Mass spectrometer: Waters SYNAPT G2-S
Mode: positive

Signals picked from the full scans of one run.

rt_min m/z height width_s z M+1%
7.38 533.310 3.4e3 20 - -
7.38 493.237 9.2e2 32 - -
7.38 483.257 8.3e2 20 - -
7.38 125.987 7.2e2 40 - -
7.38 505.274 4.5e2 32 - -
7.44 515.298 3.5e3 29 - -
7.44 371.166 3.0e3 25 - -
7.44 495.255 2.1e3 20 - -
7.44 505.240 1.0e3 36 - -
7.44 470.242 8.9e2 29 - -
7.44 305.209 5.6e2 29 - -
7.52 559.248 2.2e3 17 - -
7.52 315.173 1.1e3 28 - -
7.58 217.032 1.1e3 20 - -
7.58 515.283 1.1e3 36 - -
7.58 507.257 1.1e3 24 - -
7.58 413.303 3.1e2 25 - -
7.66 493.275 3.7e3 20 1 32
7.66 245.078 2.4e3 12 - -
7.66 537.301 2.4e3 12 - -
7.66 405.224 2.4e3 20 - -
7.66 215.143 8.9e2 37 - -
7.66 421.184 8.4e2 15 - -
7.66 497.272 7.3e2 15 - -
7.66 221.157 3.9e2 32 - -
7.66 483.290 3.3e2 20 - -
7.72 464.281 1.4e3 28 1 43
7.72 191.107 9.1e2 25 - -
7.72 143.981 5.2e2 117 - -
7.72 293.171 5.0e2 28 - -
7.72 261.130 3.0e2 51 - -
7.72 301.142 2.4e2 40 - -
7.78 423.198 2.4e3 32 - -
7.78 247.167 6.8e2 28 - -
7.78 507.290 4.8e2 41 - -
7.86 350.254 1.8e3 28 - -
7.86 463.268 6.1e2 25 - -
7.86 101.958 3.7e2 56 - -
7.86 193.131 3.1e2 25 - -
7.86 108.962 1.9e2 44 - -
7.91 421.218 3.1e3 25 1 30
7.91 205.195 7.2e2 40 - -
7.91 142.986 3.1e2 64 - -
7.91 195.088 2.4e2 48 - -
7.99 239.162 2.7e3 28 - -
7.99 194.120 7.2e2 28 - -
7.99 497.264 5.8e2 32 - -
7.99 209.190 3.0e2 31 - -
7.99 109.969 2.8e2 41 - -
8.05 305.211 5.2e2 36 - -
8.05 137.133 2.3e2 31 - -
8.05 134.072 1.5e2 31 - -
8.13 112.967 4.0e2 64 - -
8.13 493.217 3.8e2 16 - -
8.13 301.159 2.7e2 28 - -
8.13 148.086 2.5e2 31 - -
8.13 121.040 2.0e2 40 - -
8.13 145.980 1.9e2 28 - -
8.19 357.279 1.8e3 36 - -
8.19 307.188 1.6e3 16 - -
8.19 253.142 1.1e3 15 - -
8.19 283.188 6.4e2 20 - -
8.19 125.091 2.4e2 23 - -
8.19 286.312 2.0e2 23 - -
8.19 133.931 1.4e2 23 - -
8.24 137.965 4.2e2 63 - -
8.24 213.111 4.0e2 36 - -
8.24 141.936 3.1e2 44 - -
8.32 575.280 1.3e3 20 - -
8.32 367.245 1.1e3 16 - -
8.32 143.959 8.4e2 101 - -
8.32 101.965 4.8e2 93 - -
8.32 135.927 3.1e2 31 - -
8.32 116.963 2.5e2 20 - -
8.38 332.330 2.5e3 20 1 24
8.38 117.960 1.4e3 120 - -
8.38 243.884 1.0e3 96 1 19
8.38 175.148 7.0e2 13 - -
8.38 249.181 6.1e2 28 - -
8.38 321.238 3.5e2 25 - -
8.38 405.171 3.3e2 48 - -
8.38 104.955 2.9e2 48 - -
8.46 115.965 3.0e3 113 - -
8.46 141.984 3.0e3 104 - -
8.46 200.201 1.0e3 21 - -
8.46 402.357 9.3e2 16 - -
8.46 436.345 6.1e2 28 - -
8.46 315.192 3.6e2 28 - -
8.46 105.954 2.5e2 56 - -
8.46 138.102 1.8e2 25 - -
8.46 337.321 1.5e2 28 - -
8.51 165.991 8.7e2 116 - -
8.51 100.511 7.7e2 93 - -
8.51 102.955 7.2e2 84 - -
8.51 116.973 5.2e2 59 - -
8.51 233.080 3.3e2 36 - -
8.51 314.232 3.1e2 31 - -
8.51 110.072 2.8e2 35 - -
8.51 279.232 2.8e2 41 - -
8.51 100.014 2.5e2 44 - -
8.59 215.889 6.2e2 113 - -
8.59 156.042 5.2e2 109 - -
8.59 138.981 4.2e2 64 - -
8.59 162.103 4.1e2 31 - -
8.59 229.070 2.6e2 48 - -
8.65 140.993 8.4e2 89 - -
8.65 220.112 5.5e2 43 - -
8.65 226.159 3.6e2 23 - -
8.65 361.148 3.5e2 48 - -
8.65 140.962 3.4e2 56 - -
8.71 181.071 4.6e2 35 - -
8.79 124.965 2.8e3 104 - -
8.79 313.234 2.5e3 17 - -
8.79 655.364 3.1e2 35 - -
8.85 535.325 3.7e3 12 - -
8.85 562.304 3.3e3 24 - -
8.85 527.292 2.8e3 12 - -
8.85 317.208 1.6e3 20 - -
8.85 282.224 7.0e2 41 - -
8.85 133.087 6.7e2 21 - -
8.85 561.650 5.1e2 37 - -
8.93 149.024 2.9e3 20 - -
8.93 126.960 1.4e3 93 - -
8.93 277.213 9.4e2 24 - -
8.93 633.341 6.7e2 25 - -
8.93 236.168 5.4e2 88 - -
8.93 145.955 4.2e2 28 - -
8.93 125.972 3.0e2 96 - -
8.98 559.314 2.9e3 25 - -
8.98 529.315 2.1e3 28 - -
8.98 537.304 1.3e3 32 - -
8.98 508.382 6.4e2 21 - -
8.98 385.176 5.6e2 45 - -
9.06 541.316 7.1e2 28 - -
9.12 429.317 3.1e3 15 - -
9.12 283.223 2.4e3 17 - -
9.12 385.292 2.2e3 15 - -
9.12 473.343 1.7e3 12 - -
9.12 327.249 1.2e3 24 - -
9.12 265.252 9.4e2 12 - -
9.12 226.158 7.8e2 12 - -
9.12 295.190 5.1e2 12 - -
9.18 291.230 1.2e3 32 - -
9.18 153.067 4.4e2 91 - -
9.26 350.265 2.6e3 24 - -
9.26 366.239 1.1e3 17 - -
9.32 369.350 1.6e3 17 - -
9.32 619.439 1.2e3 17 - -
9.32 245.879 4.2e2 85 - -
9.32 242.848 2.2e2 48 - -
9.40 531.385 3.1e3 20 - -
9.40 561.393 2.2e3 28 - -
9.40 305.245 1.2e3 28 - -
9.40 577.370 1.0e3 32 - -
9.40 663.462 7.7e2 28 - -
9.40 591.383 6.0e2 20 - -
9.40 284.813 5.2e2 65 - -
9.40 576.413 5.1e2 17 - -
9.40 614.480 4.6e2 20 - -
9.40 307.224 4.6e2 25 - -
9.40 398.242 4.4e2 132 - -
9.40 453.279 3.9e2 28 - -
9.40 258.822 3.2e2 57 - -
9.40 457.270 3.1e2 53 - -
9.40 441.298 2.8e2 48 - -
9.46 313.213 3.6e3 32 - -
9.46 517.370 3.5e3 24 - -
9.46 114.067 1.9e3 88 - -
9.46 547.357 1.1e3 37 - -
9.46 377.325 8.4e2 32 - -
9.46 622.466 8.3e2 17 - -
9.46 151.097 7.0e2 37 - -
9.46 526.430 6.8e2 25 - -
9.46 365.107 6.5e2 53 - -
9.46 350.253 5.6e2 32 - -
9.46 367.244 5.0e2 40 - -
9.46 362.762 5.0e2 37 - -
9.46 114.092 4.2e2 97 - -
9.46 255.120 3.7e2 148 - -
9.54 447.270 1.6e3 12 - -
9.54 421.351 8.8e2 25 - -
9.54 427.243 8.6e2 20 - -
9.54 405.172 8.1e2 192 - -
9.54 136.049 6.4e2 45 - -
9.54 365.103 6.3e2 45 - -
9.54 181.073 4.8e2 57 - -
9.54 343.222 4.7e2 35 - -
9.54 104.071 3.8e2 85 - -
9.54 347.131 3.7e2 223 - -
9.54 188.119 3.4e2 224 - -
9.54 263.235 3.3e2 33 - -
9.54 346.788 3.3e2 37 - -
9.54 157.084 3.1e2 76 - -
9.54 333.150 3.1e2 41 - -
9.54 190.108 2.4e2 28 - -
9.60 171.149 1.8e3 255 - -
9.60 373.231 1.3e3 17 - -
9.60 187.126 1.2e3 112 - -
9.60 138.055 8.9e2 69 - -
9.60 389.205 7.9e2 12 - -
